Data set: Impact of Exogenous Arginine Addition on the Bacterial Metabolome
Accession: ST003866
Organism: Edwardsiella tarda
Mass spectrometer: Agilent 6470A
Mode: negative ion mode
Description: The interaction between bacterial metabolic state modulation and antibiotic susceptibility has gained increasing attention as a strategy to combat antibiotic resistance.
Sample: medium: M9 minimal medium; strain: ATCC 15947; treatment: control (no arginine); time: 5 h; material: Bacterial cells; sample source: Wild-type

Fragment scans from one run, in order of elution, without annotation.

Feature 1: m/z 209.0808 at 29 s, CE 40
strong (>30%): 62.7152 147.9831 173.4915 177.5806 187.6755 209.0820

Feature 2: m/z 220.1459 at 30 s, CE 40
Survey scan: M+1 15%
strong (>30%): 220.1462
medium (5-30%): 205.1228
weak (<5%): 50.0380 55.0356 121.9014 148.0516

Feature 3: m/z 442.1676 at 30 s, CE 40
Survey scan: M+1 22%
strong (>30%): 152.3408 215.5507 218.5744 224.7770 230.5337 322.0891 391.9707 428.6103

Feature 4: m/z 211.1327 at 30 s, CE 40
strong (>30%): 139.0385 211.1324

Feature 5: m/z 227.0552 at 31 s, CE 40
strong (>30%): 227.2012
weak (<5%): 227.0553 227.1652 227.1725

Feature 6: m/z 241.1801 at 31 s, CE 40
strong (>30%): 241.1805
medium (5-30%): 225.0241

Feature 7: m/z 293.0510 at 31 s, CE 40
strong (>30%): 50.8060 104.1086 224.7845 230.0117

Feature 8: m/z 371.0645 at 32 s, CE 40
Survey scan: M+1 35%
strong (>30%): 219.2780 223.0274
medium (5-30%): 64.3337 65.1662 72.4158 87.3482 149.0086

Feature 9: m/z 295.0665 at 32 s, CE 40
strong (>30%): 102.8872 126.8263 182.0323 224.7823

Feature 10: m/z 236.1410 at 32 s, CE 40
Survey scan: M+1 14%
strong (>30%): 236.1412
medium (5-30%): 53.8960 120.0566 151.0758 159.1108 221.0423 221.1165

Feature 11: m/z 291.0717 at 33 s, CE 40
strong (>30%): 220.6595
medium (5-30%): 53.3079 71.8600 104.2304 223.8851

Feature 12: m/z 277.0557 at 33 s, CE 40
strong (>30%): 72.9914 223.0972
medium (5-30%): 51.3069 67.3260 73.6750

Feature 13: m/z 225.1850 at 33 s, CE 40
strong (>30%): 155.1364 225.1851
medium (5-30%): 111.0067 208.9758

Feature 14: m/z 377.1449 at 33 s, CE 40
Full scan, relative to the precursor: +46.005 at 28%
strong (>30%): 220.5399
medium (5-30%): 56.4082 59.3371 99.2757 230.4808 235.5516 238.7000

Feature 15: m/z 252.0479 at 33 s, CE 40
strong (>30%): 50.4159 55.9776 70.3088 87.7187 113.0232 221.3065 223.9009

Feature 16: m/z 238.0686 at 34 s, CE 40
strong (>30%): 87.9241 103.9189 148.9190 166.9086 179.9010 191.9055 192.9099 224.8607
medium (5-30%): 61.9535 63.9956 166.9291 173.0849 180.8537 210.9195

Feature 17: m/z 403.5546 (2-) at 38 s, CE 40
strong (>30%): 78.9578 134.0460 217.6194
medium (5-30%): 96.9685 102.9477 146.9373 158.9242 190.9275 267.2322 403.5560
weak (<5%): 99.9248 101.9509 144.9422 189.9317 211.0013 336.0275 408.0115 728.1548

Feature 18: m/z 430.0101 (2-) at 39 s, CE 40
strong (>30%): 78.9578
medium (5-30%): 99.9247 217.8568 217.8835 230.8548 409.5092 781.0615

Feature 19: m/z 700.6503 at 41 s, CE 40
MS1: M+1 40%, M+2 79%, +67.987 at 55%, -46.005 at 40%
strong (>30%): 102.9475 146.9381 190.9286
medium (5-30%): 52.9512 124.0543 199.2444 535.8671

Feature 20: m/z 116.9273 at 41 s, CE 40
strong (>30%): 116.9276
medium (5-30%): 99.9246
weak (<5%): 59.0127 73.0283 100.9246

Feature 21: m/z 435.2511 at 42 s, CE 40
strong (>30%): 99.9248 219.0510 267.2325 435.2541
medium (5-30%): 53.0244 58.9429 78.9579 88.1186 115.9187 116.9276 152.0088 167.0114 172.8630 188.8592 205.8607 219.0240 230.8687 267.1996 274.8589 378.8192 398.1065 405.4282

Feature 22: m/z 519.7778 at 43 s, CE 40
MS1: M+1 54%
strong (>30%): 218.5552
medium (5-30%): 57.1557 58.4764 67.6291 93.5016 99.9247 218.5814 305.8599

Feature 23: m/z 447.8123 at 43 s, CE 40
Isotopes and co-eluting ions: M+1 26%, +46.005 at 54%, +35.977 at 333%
strong (>30%): 99.9249 199.8504 297.6749 401.8102 409.2316
medium (5-30%): 101.9484 166.8461 381.7659

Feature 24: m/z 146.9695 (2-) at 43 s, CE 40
strong (>30%): 87.9240 102.9475
medium (5-30%): 58.9577 103.9190 105.9342 217.6269 217.6543

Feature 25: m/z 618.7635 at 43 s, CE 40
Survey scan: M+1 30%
strong (>30%): 102.9478 146.9376 190.9282
medium (5-30%): 116.9136 177.1389 224.7814 224.8031 565.2829

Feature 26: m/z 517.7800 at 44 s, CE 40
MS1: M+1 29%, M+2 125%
strong (>30%): 219.5634 219.5900
medium (5-30%): 51.6163 55.0758 80.7652 82.2929 108.1424 114.0848 116.7678 135.2571 298.4412

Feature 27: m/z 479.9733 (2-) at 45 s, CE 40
strong (>30%): 78.9578 99.9245 102.9474 134.0457 146.9375 190.9278 218.3126 224.7959 224.8199 277.7903
medium (5-30%): 80.7031 115.9188 218.2388 218.3547 218.4763 250.4342 283.2272 367.7327 808.9024

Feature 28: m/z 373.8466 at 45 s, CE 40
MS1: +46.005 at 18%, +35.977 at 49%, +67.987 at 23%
strong (>30%): 70.0867 78.0831 103.9190 139.1216 264.7452 285.2580 305.8557

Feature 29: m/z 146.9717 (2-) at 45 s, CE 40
strong (>30%): 87.9240 102.9475
medium (5-30%): 58.9577 105.9343
weak (<5%): 90.9325 103.9192 221.1500

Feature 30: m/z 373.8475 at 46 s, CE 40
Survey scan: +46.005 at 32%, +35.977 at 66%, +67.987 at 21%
strong (>30%): 99.9245 148.0783 193.8757 289.3192

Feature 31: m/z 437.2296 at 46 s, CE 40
strong (>30%): 99.9245 100.9321 115.9193 144.9224 224.7939 269.2129
medium (5-30%): 78.9578 139.9832 180.8491 220.9599 224.7714 226.8167 415.1901

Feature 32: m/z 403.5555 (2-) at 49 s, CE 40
strong (>30%): 78.9577 99.9245 134.0464 217.8703 217.8975 267.2322
medium (5-30%): 61.1762 62.5278 62.5869 75.3841 96.9536 102.9477 145.9403 146.9375 190.9283 199.8505 215.8449 288.4374 303.4598 530.4708

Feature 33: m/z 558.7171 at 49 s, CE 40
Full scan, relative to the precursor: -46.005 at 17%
strong (>30%): 134.0462 220.0674 220.0942
medium (5-30%): 73.0718

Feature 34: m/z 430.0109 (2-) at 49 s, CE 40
strong (>30%): 78.9578
medium (5-30%): 99.9247 218.7921 361.7819 781.0718

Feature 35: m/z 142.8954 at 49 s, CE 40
strong (>30%): 55.7897 59.1159 61.7145 63.3178 64.2557 70.4728 75.0073 75.2357 75.3034 98.9056 102.6591 111.3375 142.8967

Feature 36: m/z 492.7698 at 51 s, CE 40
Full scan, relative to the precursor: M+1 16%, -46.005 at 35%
strong (>30%): 220.0767 267.2321
medium (5-30%): 102.9473 126.8266 194.9924 278.8519 280.8141 352.8005 443.3178

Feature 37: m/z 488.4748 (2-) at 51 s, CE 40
strong (>30%): 78.9580 102.9476 134.0458 146.9378 190.9276 219.3529 219.3784 330.7826 435.4653
medium (5-30%): 79.2566 90.6302 95.1696 130.0386 180.8998 216.9356 227.9554 256.8536 323.8387 427.6482 604.4822 828.2620 905.6078

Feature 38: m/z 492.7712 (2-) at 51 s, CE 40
strong (>30%): 219.9937 220.0195 267.2318 336.8005 352.7985 424.7832
medium (5-30%): 69.2063 79.7950 112.3365 146.8828 174.8785 190.8721 291.4009 303.4512 308.8066 542.0173 644.1021

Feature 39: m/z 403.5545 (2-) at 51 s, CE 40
strong (>30%): 78.9577 99.9244 102.9475 146.9374 221.6036 267.2325
medium (5-30%): 62.6887 85.6426 112.1768 128.6507 134.0458 146.5128 155.9225 188.2401 199.8496 236.2913 250.5164 257.8559

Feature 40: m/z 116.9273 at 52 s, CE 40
strong (>30%): 116.9277
medium (5-30%): 99.9246
weak (<5%): 100.9248
